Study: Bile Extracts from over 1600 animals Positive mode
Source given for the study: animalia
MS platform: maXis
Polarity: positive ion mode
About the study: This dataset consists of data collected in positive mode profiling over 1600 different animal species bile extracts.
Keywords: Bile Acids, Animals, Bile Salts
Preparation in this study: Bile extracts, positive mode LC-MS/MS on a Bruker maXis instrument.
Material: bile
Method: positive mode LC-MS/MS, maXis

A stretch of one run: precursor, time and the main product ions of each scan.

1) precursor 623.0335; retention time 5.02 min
287.9434 (5)
289.9417 (8)
291.9333 (5)
331.9531 (12)
351.9604 (8)
353.9520 (7)
393.9724 (28)
413.9787 (17)
415.9736 (16)
455.9861 (21)
457.9828 (5)
475.9943 (21)
477.9873 (40)
478.9843 (7)
540.0069 (100)
541.0123 (10)
558.0156 (31)
623.0318 (92)

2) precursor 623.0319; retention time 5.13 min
204.9687 (5)
287.9455 (5)
289.9451 (7)
331.9516 (11)
351.9565 (8)
353.9579 (5)
393.9694 (20)
413.9740 (12)
415.9723 (14)
455.9859 (18)
457.9843 (6)
475.9933 (22)
477.9869 (37)
478.9865 (8)
540.0059 (94)
541.0110 (11)
558.0166 (27)
623.0303 (100)

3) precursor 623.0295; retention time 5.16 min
269.9359 (4)
289.9421 (7)
290.9250 (4)
291.9358 (4)
331.9523 (11)
351.9564 (9)
393.9684 (22)
413.9770 (16)
415.9724 (16)
455.9883 (19)
457.9864 (5)
475.9948 (22)
477.9872 (37)
478.9871 (5)
540.0045 (100)
541.0070 (13)
558.0176 (34)
623.0326 (97)

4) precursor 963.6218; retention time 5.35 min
139.0699 (12)
253.1910 (15)
255.2098 (17)
271.2039 (29)
273.2172 (20)
365.3199 (32)
383.3299 (64)
384.3326 (17)
393.2795 (63)
394.2826 (20)
401.3395 (40)
402.3430 (9)
411.2886 (47)
412.2935 (21)
463.2865 (100)
464.2885 (33)
481.2972 (75)
482.3036 (23)

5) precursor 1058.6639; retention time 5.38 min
441.3338 (18)
442.3349 (5)
459.3441 (18)
460.3465 (5)
463.2810 (3)
481.2928 (4)
504.3125 (21)
505.3136 (7)
506.3288 (100)
507.3312 (33)
508.3290 (10)
522.3205 (4)
524.3424 (9)
525.3411 (4)
539.2993 (10)
540.3033 (4)

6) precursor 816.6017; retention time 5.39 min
252.2668 (4)
282.2767 (100)
283.2815 (20)
300.2868 (23)
301.2930 (5)

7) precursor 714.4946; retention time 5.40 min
252.2690 (12)
258.0971 (3)
264.2585 (4)
282.2777 (100)
283.2800 (21)
284.2808 (4)
300.2941 (4)

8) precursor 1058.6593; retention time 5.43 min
383.3262 (6)
441.3336 (33)
442.3365 (12)
459.3430 (34)
460.3491 (13)
462.2640 (6)
463.2881 (8)
481.2966 (5)
504.3139 (38)
505.3158 (8)
506.3275 (100)
507.3325 (32)
508.3244 (10)
522.3147 (8)
524.3372 (9)
525.3433 (5)
539.2982 (23)
540.3001 (9)

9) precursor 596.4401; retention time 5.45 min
109.0975 (25)
149.1276 (15)
177.1654 (8)
189.1625 (8)
201.1632 (8)
255.2083 (11)
260.1723 (14)
365.3190 (32)
366.3147 (10)
383.3336 (8)
555.2654 (20)
556.2750 (9)
560.4146 (8)
573.2802 (38)
574.2749 (10)
578.4316 (18)
579.4388 (10)
596.4398 (100)

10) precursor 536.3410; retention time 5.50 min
126.0168 (19)
145.0992 (19)
147.1121 (14)
147.9998 (18)
201.1592 (15)
213.1587 (23)
215.1773 (14)
227.1712 (14)
253.1896 (15)
255.2093 (28)
365.3167 (52)
383.3284 (53)
384.3267 (17)
441.3328 (100)
459.3409 (59)
460.3443 (15)
463.2849 (21)
518.3276 (14)

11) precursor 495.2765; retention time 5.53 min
104.1018 (18)
124.9957 (5)
173.0923 (10)
183.1120 (5)
184.0702 (100)
185.0750 (5)
197.1310 (5)
209.1312 (6)
210.1386 (8)
211.1455 (10)
321.2555 (8)
339.2659 (7)
379.2983 (11)
380.2991 (4)
397.3078 (11)
419.2260 (10)
420.2247 (4)
477.2668 (6)

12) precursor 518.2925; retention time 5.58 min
126.0170 (100)
133.0976 (43)
159.1126 (48)
173.0933 (47)
199.1453 (47)
201.1608 (48)
209.1304 (64)
213.1613 (48)
215.1746 (37)
227.1385 (68)
248.0918 (69)
267.1692 (47)
319.2439 (55)
337.2491 (80)
393.2691 (48)
462.2672 (61)
463.2724 (61)
464.2777 (47)

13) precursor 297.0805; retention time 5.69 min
225.0398 (30)
226.0427 (6)
227.0216 (6)
227.0349 (7)
248.9891 (4)
265.0156 (10)
266.9973 (55)
267.9987 (13)
268.9930 (7)
281.0473 (15)
282.0485 (6)
283.0282 (100)
284.0293 (26)
285.0241 (15)

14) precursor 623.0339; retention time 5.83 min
184.0701 (5)
289.9432 (8)
331.9554 (14)
333.9510 (5)
351.9562 (8)
353.9553 (7)
393.9706 (27)
413.9750 (13)
415.9630 (10)
455.9854 (20)
457.9731 (6)
475.9896 (21)
477.9892 (40)
478.9861 (6)
540.0043 (100)
541.0130 (14)
558.0145 (29)
623.0322 (98)

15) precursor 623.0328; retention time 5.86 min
155.0094 (7)
184.0708 (6)
289.9395 (11)
290.9275 (8)
331.9532 (13)
351.9600 (8)
352.9434 (6)
361.2698 (12)
393.9703 (17)
413.9719 (15)
415.9697 (13)
455.9841 (21)
475.9947 (23)
477.9877 (45)
540.0047 (100)
541.0042 (10)
558.0203 (30)
623.0311 (87)

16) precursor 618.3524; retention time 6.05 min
107.0560 (6)
134.0639 (13)
152.0778 (11)
165.0875 (22)
180.0731 (100)
181.0728 (7)
329.9580 (6)
331.9566 (12)
341.3008 (22)
393.9632 (16)
413.9753 (10)
415.9734 (14)
455.9510 (6)
455.9914 (13)
475.9931 (15)
477.9882 (27)
540.0051 (78)
558.0164 (27)

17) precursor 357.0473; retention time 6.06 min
147.1161 (5)
250.9717 (4)
266.9920 (3)
268.9754 (11)
269.9725 (4)
285.0085 (13)
286.0042 (3)
303.0180 (8)
324.9863 (23)
325.9810 (5)
326.9862 (5)
338.3370 (6)
339.3301 (4)
341.0110 (7)
342.9961 (100)
343.9964 (29)
344.9955 (19)

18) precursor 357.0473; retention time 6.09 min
109.0924 (4)
132.0897 (5)
137.0539 (10)
145.0965 (6)
171.0804 (5)
268.9747 (12)
285.0063 (13)
324.9900 (19)
325.9883 (6)
338.3423 (5)
339.3368 (4)
340.3519 (7)
341.0129 (10)
342.0265 (4)
342.9210 (5)
342.9964 (100)
343.9955 (27)
344.9914 (19)

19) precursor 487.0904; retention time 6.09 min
147.1139 (4)
167.0587 (4)
183.0618 (3)
209.0251 (3)
223.0587 (12)
224.0576 (11)
225.0402 (31)
226.0474 (15)
227.0384 (31)
228.0402 (8)
229.0215 (4)
359.0243 (3)
360.0193 (4)
361.0235 (9)
362.0200 (5)
431.3411 (3)
447.2545 (6)
487.0883 (100)

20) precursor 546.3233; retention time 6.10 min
126.0168 (41)
142.9344 (29)
165.1240 (27)
175.1453 (26)
177.1233 (29)
184.0703 (80)
191.1392 (32)
199.1457 (27)
208.0630 (22)
217.1576 (95)
243.1726 (21)
339.2855 (32)
342.1713 (28)
403.2966 (22)
421.3074 (72)
422.3116 (22)
485.2595 (48)
546.3221 (100)

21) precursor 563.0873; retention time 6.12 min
104.1027 (5)
141.0201 (5)
147.1099 (4)
147.9975 (3)
149.1139 (3)
184.0730 (14)
215.1697 (4)
225.0437 (4)
227.1779 (3)
349.2712 (3)
367.3239 (4)
420.9904 (6)
421.9929 (5)
473.3162 (5)
560.2651 (4)
561.2645 (3)
561.3452 (4)
563.0887 (100)

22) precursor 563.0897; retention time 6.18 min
142.9319 (9)
147.9959 (10)
161.1228 (8)
165.0860 (13)
181.0947 (9)
184.0703 (13)
185.0858 (8)
243.2105 (8)
255.2024 (10)
438.3086 (10)
465.3570 (8)
560.2613 (17)
560.3519 (10)
560.4199 (8)
561.2785 (17)
561.3312 (23)
561.4131 (8)
563.0890 (100)

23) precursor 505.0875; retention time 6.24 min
104.1017 (8)
109.0978 (6)
120.9607 (31)
164.0062 (33)
167.0509 (12)
178.0946 (8)
184.0712 (20)
195.0031 (10)
285.2733 (9)
341.3022 (100)
342.2734 (8)
342.3074 (21)
400.9751 (8)
418.9938 (21)
419.9817 (9)
420.9875 (7)
461.2644 (27)
462.2574 (6)

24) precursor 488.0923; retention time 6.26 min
120.0719 (3)
130.0468 (6)
155.0773 (3)
166.0828 (4)
184.0022 (3)
213.1573 (3)
225.0477 (5)
226.0372 (6)
227.0011 (3)
227.0401 (12)
228.0434 (3)
229.0400 (3)
318.3162 (3)
336.3035 (3)
361.0391 (3)
362.0269 (3)
445.2710 (5)
488.0911 (100)

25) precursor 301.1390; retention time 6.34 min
190.9593 (12)
225.0399 (5)
227.0220 (4)
228.9755 (8)
265.0173 (8)
266.0179 (4)
266.9954 (27)
268.0026 (8)
268.9830 (5)
281.0496 (12)
282.0535 (6)
283.0293 (63)
284.0256 (19)
285.0237 (13)
287.0067 (3)
299.0595 (100)
301.1375 (13)

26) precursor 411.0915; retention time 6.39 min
167.0561 (2)
168.0512 (1)
169.0440 (2)
223.0613 (4)
224.0587 (4)
225.0430 (13)
226.0431 (9)
227.0385 (19)
228.0378 (7)
229.0261 (3)
286.0288 (1)
299.0464 (1)
300.0607 (2)
301.0576 (8)
302.0549 (5)
303.0579 (3)
376.3386 (2)
411.0908 (100)

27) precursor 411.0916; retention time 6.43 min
95.0799 (2)
169.0472 (3)
171.0357 (2)
223.0579 (6)
224.0608 (4)
225.0463 (15)
226.0409 (11)
227.0377 (18)
228.0426 (11)
229.0250 (3)
299.0649 (3)
300.0623 (4)
301.0589 (6)
302.0568 (8)
376.3292 (10)
377.3299 (4)
408.3612 (3)
411.0911 (100)

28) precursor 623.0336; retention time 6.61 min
283.0175 (12)
289.9344 (9)
291.9389 (7)
331.9541 (12)
341.2992 (6)
351.9545 (9)
373.9629 (7)
393.9689 (20)
413.9743 (10)
415.9722 (17)
455.9878 (22)
457.9737 (6)
475.9935 (27)
477.9864 (47)
540.0052 (94)
541.0083 (13)
558.0165 (36)
623.0322 (100)

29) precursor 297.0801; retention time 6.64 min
95.0835 (8)
137.0395 (8)
138.0533 (17)
145.0690 (6)
149.0883 (7)
225.0376 (47)
227.0392 (11)
235.1468 (13)
248.9734 (12)
265.0191 (23)
266.0334 (7)
267.0029 (41)
267.9977 (15)
268.9865 (10)
281.0460 (34)
283.0237 (100)
284.0282 (31)
285.0282 (30)

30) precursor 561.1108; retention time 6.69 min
146.9786 (3)
184.0675 (6)
223.0578 (6)
224.0579 (6)
225.0505 (11)
226.0407 (5)
227.0404 (6)
299.0633 (5)
300.0525 (3)
301.0529 (5)
302.0495 (3)
355.3131 (6)
501.2952 (8)
559.1494 (91)
561.1112 (100)
